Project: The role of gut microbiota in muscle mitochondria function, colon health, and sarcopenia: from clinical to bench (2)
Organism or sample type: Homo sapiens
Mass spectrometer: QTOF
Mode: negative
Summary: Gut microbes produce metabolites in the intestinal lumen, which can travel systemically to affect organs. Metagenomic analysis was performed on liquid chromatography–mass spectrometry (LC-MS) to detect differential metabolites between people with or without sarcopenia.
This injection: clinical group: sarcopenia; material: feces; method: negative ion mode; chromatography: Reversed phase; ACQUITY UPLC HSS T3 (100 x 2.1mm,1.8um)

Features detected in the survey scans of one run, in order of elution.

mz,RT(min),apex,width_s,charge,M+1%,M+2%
174.967,11.70,4.8e2,36,-,-,-
786.838,11.70,3.1e2,4,-,-,-
216.853,11.70,3.0e2,2,-,-,-
160.938,11.72,4.6e2,11,-,-,-
138.890,11.72,3.0e2,4,-,-,-
162.913,11.73,4.4e2,5,-,-,-
243.916,11.73,3.2e2,6,-,-,-
258.863,11.74,4.6e2,7,-,-,-
612.893,11.74,4.2e2,70,-,-,-
282.251,11.75,6.1e2,14,-,-,-
628.869,11.75,2.7e2,6,-,-,-
363.941,11.77,8.6e2,134,-,-,-
114.990,11.80,4.1e2,27,-,-,-
84.939,11.83,2.7e2,5,-,-,-
393.276,11.85,4.1e2,4,-,-,-
469.913,11.85,3.1e2,7,-,-,-
500.912,11.87,4.7e2,133,-,-,-
499.915,11.90,7.5e2,75,-,-,-
190.944,11.90,2.6e2,3,-,-,-
307.263,11.90,6.4e2,4,-,-,-
469.911,11.92,2.8e2,8,-,-,-
226.978,11.94,8.7e2,64,-,-,-
268.953,11.97,9.5e2,120,-,-,-
269.247,11.98,3.1e2,2,-,-,-
204.970,12.00,5.6e2,124,-,-,-
284.931,12.04,7.0e2,84,-,-,-
103.977,12.07,1.0e3,3,-,-,-
197.962,12.07,9.4e2,3,-,-,-
119.947,12.07,8.2e2,2,-,-,-
156.944,12.07,6.7e2,4,-,-,-
485.280,12.07,4.7e2,2,-,-,-
97.931,12.08,6.5e2,2,-,-,-
307.263,12.08,6.4e2,5,-,-,-
79.958,12.08,4.7e2,5,-,-,-
118.969,12.09,5.2e2,2,-,-,-
198.931,12.09,5.1e2,2,-,-,-
509.286,12.09,3.8e2,3,-,-,-
276.991,12.09,3.8e2,2,-,-,-
493.291,12.10,5.7e2,4,-,-,-
138.019,12.10,4.7e2,3,-,-,-
156.990,12.11,7.2e2,2,-,-,-
255.232,12.11,5.5e2,4,-,-,-
269.248,12.11,4.4e2,11,-,-,-
365.031,12.12,1.1e3,2,-,-,-
201.957,12.14,1.2e3,2,-,-,-
538.995,12.14,5.9e2,5,-,-,-
254.997,12.14,4.0e2,3,-,-,-
157.035,12.14,9.9e2,3,-,-,-
346.011,12.14,9.7e2,2,-,-,-
599.005,12.14,9.2e2,3,-,-,-
397.007,12.14,6.6e2,2,-,-,-
352.942,12.14,4.5e2,9,-,-,-
696.981,12.14,4.2e2,6,-,-,-
674.991,12.15,1.2e3,3,1,31,-
756.994,12.15,6.7e2,3,-,-,-
832.979,12.15,4.8e2,2,-,-,-
202.987,12.15,4.8e2,5,-,-,-
354.939,12.15,3.4e2,5,-,-,-
536.972,12.16,1.2e3,3,-,-,-
156.982,12.16,9.9e2,7,-,-,-
334.975,12.16,6.4e2,6,-,-,-
694.960,12.16,6.1e2,3,-,-,-
350.946,12.16,5.6e2,12,-,-,-
618.973,12.16,4.7e2,3,-,-,-
412.985,12.16,3.4e2,6,-,-,-
708.940,12.17,1.2e3,3,-,-,-
848.957,12.17,9.9e2,3,-,-,-
710.937,12.17,5.9e2,3,-,-,-
568.925,12.17,5.6e2,4,-,-,-
190.985,12.17,5.5e2,3,-,-,-
634.952,12.17,5.1e2,4,-,-,-
982.900,12.17,4.6e2,2,-,-,-
728.910,12.17,4.4e2,2,-,-,-
360.978,12.17,3.1e2,2,-,-,-
474.966,12.18,9.7e2,7,-,-,-
632.955,12.18,9.3e2,5,-,-,-
368.922,12.18,8.8e2,6,-,-,-
377.966,12.18,8.7e2,11,-,-,-
174.992,12.18,8.1e2,8,-,-,-
414.928,12.18,7.4e2,5,-,-,-
790.943,12.18,7.1e2,4,-,-,-
388.888,12.18,5.4e2,5,-,-,-
570.920,12.18,5.2e2,3,-,-,-
129.024,12.18,4.9e2,8,-,-,-
428.963,12.18,4.4e2,4,-,-,-
650.932,12.18,4.1e2,4,-,-,-
726.914,12.18,3.2e2,2,-,-,-
588.895,12.18,3.0e2,2,-,-,-
390.884,12.18,2.7e2,3,-,-,-
413.912,12.19,6.1e2,6,-,-,-
386.892,12.19,5.5e2,7,-,-,-
396.957,12.19,4.8e2,2,-,-,-
131.973,12.19,4.5e2,6,-,-,-
415.907,12.19,3.9e2,5,-,-,-
395.939,12.19,3.5e2,6,-,-,-
652.923,12.19,3.4e2,3,-,-,-
212.927,12.19,8.5e2,9,-,-,-
370.918,12.19,7.5e2,6,-,-,-
237.950,12.20,1.1e3,7,-,-,-
175.963,12.20,8.4e2,7,-,-,-
